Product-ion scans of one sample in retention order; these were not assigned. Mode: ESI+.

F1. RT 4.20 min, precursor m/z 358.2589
95.084|346
124.999|153
137.130|390
137.150|168
138.139|182
155.148|211
163.075|237
164.074|135
193.122|153
279.064|73
297.175|117
305.801|113
311.094|171
311.189|109
331.198|109
343.223|226
346.412|124
358.255|999

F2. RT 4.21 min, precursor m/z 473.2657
111.083|194
116.014|265
119.996|367
149.130|341
162.022|285
169.049|260
177.130|250
178.129|229
179.047|999
182.064|204
195.146|219
210.948|219
253.088|275
256.133|214
277.221|255
292.030|275
303.210|214
457.243|285
463.761|194
471.162|974
471.251|403
473.267|601

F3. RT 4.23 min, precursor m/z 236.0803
124.047|88
133.065|68
143.006|51
145.014|58
149.098|89
150.056|84
155.068|206
159.046|79
161.012|77
163.030|145
164.031|58
181.039|53
181.062|95
185.072|57
192.090|89
199.046|58
201.062|107
214.087|100
225.073|62
229.036|79
229.073|56
236.081|999

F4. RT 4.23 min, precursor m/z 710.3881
118.060|82
193.102|52
206.096|45
221.047|45
223.198|49
226.061|42
233.131|61
234.137|138
234.167|45
254.095|70
277.708|59
278.189|999
279.195|305
280.200|132
280.740|44
335.084|48
357.210|54
455.175|62
522.252|67
543.224|51
545.172|50
576.147|52

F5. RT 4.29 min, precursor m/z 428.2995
85.034|132
99.081|173
133.115|149
179.107|108
184.980|104
189.160|160
225.184|223
255.110|117
295.178|99
300.930|89
353.168|147
357.166|93
359.978|106
363.194|104
365.236|89
369.308|112
385.165|80
395.249|87
410.293|104
413.258|99
422.417|115
428.301|999

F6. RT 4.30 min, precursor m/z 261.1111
116.967|439
261.110|999

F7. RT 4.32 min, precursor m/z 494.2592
91.066|272
125.111|272
155.070|508
173.084|296
181.089|278
197.096|378
217.105|367
220.935|260
231.123|349
249.157|278
268.979|260
291.192|236
341.241|367
353.157|313
379.219|319
389.186|349
433.202|301
441.245|230
458.899|307
477.235|999
478.206|301
494.255|360

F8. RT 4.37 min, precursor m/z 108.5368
87.001|278
89.508|484
97.518|404
98.512|999
99.463|198
100.232|182

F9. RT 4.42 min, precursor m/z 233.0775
125.097|351
168.969|259
171.126|296
172.131|284
173.078|240
184.092|487
185.985|351
199.170|370
209.027|37
217.109|314
217.141|999
218.143|333
233.077|364

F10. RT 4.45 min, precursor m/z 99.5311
88.022|947
97.030|842
98.019|999

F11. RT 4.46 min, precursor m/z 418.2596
107.089|418
119.088|536
123.115|353
131.991|470
135.121|444
137.094|372
154.128|379
161.133|496
162.134|379
163.110|327
179.143|548
197.154|490
209.116|359
215.158|327
258.915|359
264.931|411
280.239|346
295.232|470
357.245|353
402.272|699
403.293|359
418.255|999

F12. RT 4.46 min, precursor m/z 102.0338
78.713|386
79.017|489
79.519|303
88.025|999
90.527|372
97.031|517
99.515|469
99.532|593

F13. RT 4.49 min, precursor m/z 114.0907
114.091|999
114.119|43
114.206|50

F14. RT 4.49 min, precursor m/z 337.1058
89.066|253
92.864|133
113.061|257
163.083|224
180.111|162
196.856|141
201.025|170
219.154|104
263.119|187
268.102|149
279.094|498
280.042|162
289.721|191
320.114|232
335.196|162
337.110|999

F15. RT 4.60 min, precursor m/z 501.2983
81.074|535
116.017|366
121.068|428
125.100|410
161.136|508
162.019|999
164.117|375
179.051|883
188.146|401
223.172|598
255.164|392
259.911|348
268.135|616
294.942|321
297.176|535
305.246|580
323.226|410
365.099|401
403.061|384
476.295|392
486.295|446
501.293|660

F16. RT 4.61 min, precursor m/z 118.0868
78.016|243
82.015|287
118.088|999

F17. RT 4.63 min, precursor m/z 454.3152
86.029|245
89.060|285
99.081|308
135.120|291
140.073|285
145.070|240
147.112|354
149.127|320
161.055|297
163.072|251
189.162|291
207.105|280
215.179|280
231.196|342
249.113|291
251.204|217
306.073|263
309.155|308
394.218|228
452.237|285
452.283|377
454.314|999

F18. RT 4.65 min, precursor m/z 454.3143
111.081|285
144.104|259
156.139|368
159.119|212
171.165|295
177.109|264
203.074|368
205.162|404
207.108|269
227.166|186
251.201|321
270.144|368
275.209|300
295.998|228
356.658|274
360.906|414
371.152|217
377.235|233
384.872|264
388.226|223
427.158|186
454.314|999

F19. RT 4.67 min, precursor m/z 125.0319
106.961|732
107.948|600
125.032|999

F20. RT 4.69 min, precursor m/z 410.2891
78.917|53
91.055|70
95.047|46
99.081|204
116.107|65
117.090|53
151.112|59
157.044|48
161.136|43
164.163|75
185.080|55
186.137|78
189.160|58
213.070|72
233.043|57
271.289|57
312.077|47
349.085|43
388.222|47
391.275|47
408.262|50
410.290|999

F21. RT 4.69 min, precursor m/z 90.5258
88.025|999

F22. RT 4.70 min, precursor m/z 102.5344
87.922|485
97.028|999

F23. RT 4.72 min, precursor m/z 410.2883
119.088|234
132.991|210
133.099|278
145.101|185
151.077|288
157.049|180
163.151|268
184.124|317
185.097|219
227.910|312
255.218|351
267.185|229
326.882|200
335.227|200
349.223|273
365.171|224
369.931|327
370.941|200
377.220|244
392.168|258
396.269|210
410.290|999

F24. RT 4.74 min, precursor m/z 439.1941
107.971|232
137.101|206
175.954|181
231.162|44
242.744|122
315.111|243
325.199|221
327.278|199
338.046|70
373.215|125
398.230|151
420.968|151
425.245|206
434.179|85
434.759|144
439.193|999

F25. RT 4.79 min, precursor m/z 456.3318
85.032|58
99.082|187
100.089|51
121.100|51
125.097|67
135.116|71
144.111|64
151.147|55
179.148|86
195.175|63
204.121|56
217.199|101
241.192|66
254.221|70
256.191|54
271.164|62
275.087|71
311.035|72
385.283|66
416.376|65
436.199|52
456.335|999

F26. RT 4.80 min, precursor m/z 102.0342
79.018|629
79.082|655
80.020|517
88.024|999

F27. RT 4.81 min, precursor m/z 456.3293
111.043|142
139.077|158
144.101|186
145.053|172
145.103|142
189.118|155
204.985|144
218.190|130
242.794|161
252.892|130
254.216|172
261.053|147
271.158|161
300.882|155
317.948|136
350.178|155
355.008|169
377.316|136
441.251|236
453.273|128
454.328|136
456.330|999

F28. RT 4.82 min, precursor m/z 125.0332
107.068|999

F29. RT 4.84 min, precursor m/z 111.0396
74.977|677
87.003|576
88.023|999
89.047|178
96.011|559
96.040|186
97.028|423
99.016|415

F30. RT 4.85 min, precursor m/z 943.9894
89.059|121
105.056|241
328.220|178
339.052|190
363.065|115
533.947|109
542.312|124
548.822|145
617.361|145
617.420|112
634.659|121
655.842|142
739.163|121
739.325|163
783.033|166
784.998|127
805.871|118
833.991|115
868.206|157
879.183|136
941.462|109
943.992|999

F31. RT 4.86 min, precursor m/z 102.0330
88.022|999
89.083|161
91.028|284
91.958|199
97.026|350

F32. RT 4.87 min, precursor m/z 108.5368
98.012|239
98.473|313
98.513|999
106.727|194

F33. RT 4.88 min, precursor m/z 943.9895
174.077|167
196.062|164
205.147|167
235.175|199
258.870|160
278.162|160
364.241|164
424.360|199
452.211|153
460.736|156
478.266|149
515.293|203
522.093|146
700.046|156
715.021|171
716.260|171
751.003|188
784.274|167
830.166|156
860.789|160
897.378|164
943.987|999

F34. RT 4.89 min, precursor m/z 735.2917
87.044|132
95.064|147
111.083|149
131.073|134
146.095|179
155.102|194
176.107|189
177.112|137
190.123|206
215.132|191
233.067|132
252.172|154
265.161|196
289.231|139
305.930|132
309.199|132
315.191|194
348.948|164
359.235|204
591.692|154
599.361|154
735.291|999

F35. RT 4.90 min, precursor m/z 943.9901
145.103|240
203.173|320
241.053|360
386.293|314
403.001|257
441.366|280
449.097|342
470.240|285
494.278|354
495.295|565
497.281|245
506.960|240
643.172|263
747.271|297
758.223|257
777.192|251
833.291|303
868.206|285
903.241|268
919.065|240
929.151|303
943.992|999

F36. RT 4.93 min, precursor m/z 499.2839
87.044|313
89.061|269
102.068|362
115.113|255
117.070|284
141.132|372
143.108|279
153.130|250
162.024|309
168.109|304
169.088|260
187.142|264
241.207|279
245.119|289
303.220|255
335.281|284
354.234|274
373.073|294
407.239|274
438.885|377
466.828|304
499.284|999

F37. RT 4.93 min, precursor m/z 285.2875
109.102|462
133.028|546
162.026|148
200.893|435
240.230|379
285.285|999

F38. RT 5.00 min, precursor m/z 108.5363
87.003|331
97.512|211
98.013|366
98.513|999
98.617|211

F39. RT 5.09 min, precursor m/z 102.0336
79.017|967
84.961|376
88.024|480
97.029|999
100.033|607

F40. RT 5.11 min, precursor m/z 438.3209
93.067|119
95.086|92
99.081|100
107.093|78
133.104|90
135.081|111
145.101|78
153.096|127
157.106|86
167.157|107
170.159|106
177.159|135
183.787|80
233.079|94
250.127|100
259.203|106
265.148|111
313.205|82
324.786|98
409.790|92
436.290|84
438.322|999

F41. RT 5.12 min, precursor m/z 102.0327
79.019|564
88.022|999
97.029|465

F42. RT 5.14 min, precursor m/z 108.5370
89.969|416
97.026|316
97.518|458
98.510|999
98.579|108
98.788|258
98.840|258
99.531|549

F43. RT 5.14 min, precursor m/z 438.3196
99.079|150
124.123|210
137.096|291
144.106|247
162.918|170
162.996|138
208.139|279
243.935|162
270.922|206
277.936|198
280.914|117
285.154|186
299.848|24
310.183|93
314.921|65
368.220|190
372.923|65
374.083|81
377.080|230
380.249|138
436.315|182
438.322|999

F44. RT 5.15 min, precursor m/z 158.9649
88.020|79
97.964|749
113.962|999
141.957|565

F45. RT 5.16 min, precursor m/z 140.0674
96.009|453
102.972|394
120.985|270
121.033|585
138.045|506
140.070|999

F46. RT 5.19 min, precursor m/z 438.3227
99.082|255
113.072|139
119.084|215
140.879|219
164.148|290
205.062|179
207.142|203
241.198|167
261.108|219
277.214|243
289.938|247
323.133|243
347.924|195
369.923|167
373.200|171
378.267|223
394.190|159
396.016|127
398.913|119
423.329|187
436.219|155
438.320|999

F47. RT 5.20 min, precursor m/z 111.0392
77.998|241
87.002|710
88.020|759
96.010|819
97.026|999
99.014|782
100.031|530
102.033|734
106.038|674
107.045|144
109.037|722
111.041|686

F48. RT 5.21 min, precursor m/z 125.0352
90.022|722
101.028|999
107.975|791
111.031|777

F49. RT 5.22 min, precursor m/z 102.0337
79.019|567
84.961|503
88.024|999
89.869|85

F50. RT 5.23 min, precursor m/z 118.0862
99.002|140
118.085|999

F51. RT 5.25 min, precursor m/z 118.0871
77.921|140
118.087|999

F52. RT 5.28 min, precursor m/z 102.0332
79.020|500
84.957|508
88.023|999
97.028|950

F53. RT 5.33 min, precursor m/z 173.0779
173.077|999

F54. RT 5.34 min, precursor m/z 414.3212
85.027|102
86.879|131
91.043|120
103.042|91
109.101|114
119.084|139
135.079|207
144.104|126
145.050|346
193.203|112
194.928|110
212.203|104
217.198|122
270.062|116
276.170|131
276.973|145
306.978|114
325.084|108
346.150|100
353.250|97
408.214|164
414.320|999

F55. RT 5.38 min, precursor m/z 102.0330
79.018|496
90.526|466
99.531|999

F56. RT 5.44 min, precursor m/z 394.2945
93.073|335
132.987|342
136.922|421
147.056|278
149.122|278
156.082|428
181.067|278
189.165|371
191.072|357
201.186|342
325.141|314
331.227|350
333.201|264
334.216|464
335.314|264
355.143|285
359.235|435
365.155|300
371.136|328
391.149|285
392.277|685
394.294|999

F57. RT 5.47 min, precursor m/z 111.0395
79.014|492
87.003|515
88.024|546
91.868|180
96.862|117
97.031|578
97.134|172
98.972|101
99.013|999
100.892|289

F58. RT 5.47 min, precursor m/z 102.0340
79.019|999
88.021|492
89.047|77
91.026|219
97.030|270

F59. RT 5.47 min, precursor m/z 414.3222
133.062|470
140.959|359
144.104|307
162.119|401
190.952|452
191.023|546
209.116|384
221.837|265
228.931|324
267.153|341
291.154|222
347.219|307
378.155|504
379.288|427
381.160|563
395.158|418
396.095|307
396.190|256
408.141|359
412.288|384
412.329|401
414.318|999

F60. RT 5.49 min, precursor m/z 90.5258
88.023|999

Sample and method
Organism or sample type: Homo sapiens
Mass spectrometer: maXis
Treatment: no beauty products
Clinical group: healthy
Time: week 1.5
Material: skin swab, Armpit
Method: C18 positive ESI, maXis Q-TOF
Title: BP-Microbiome Skin samples 12 volunteers
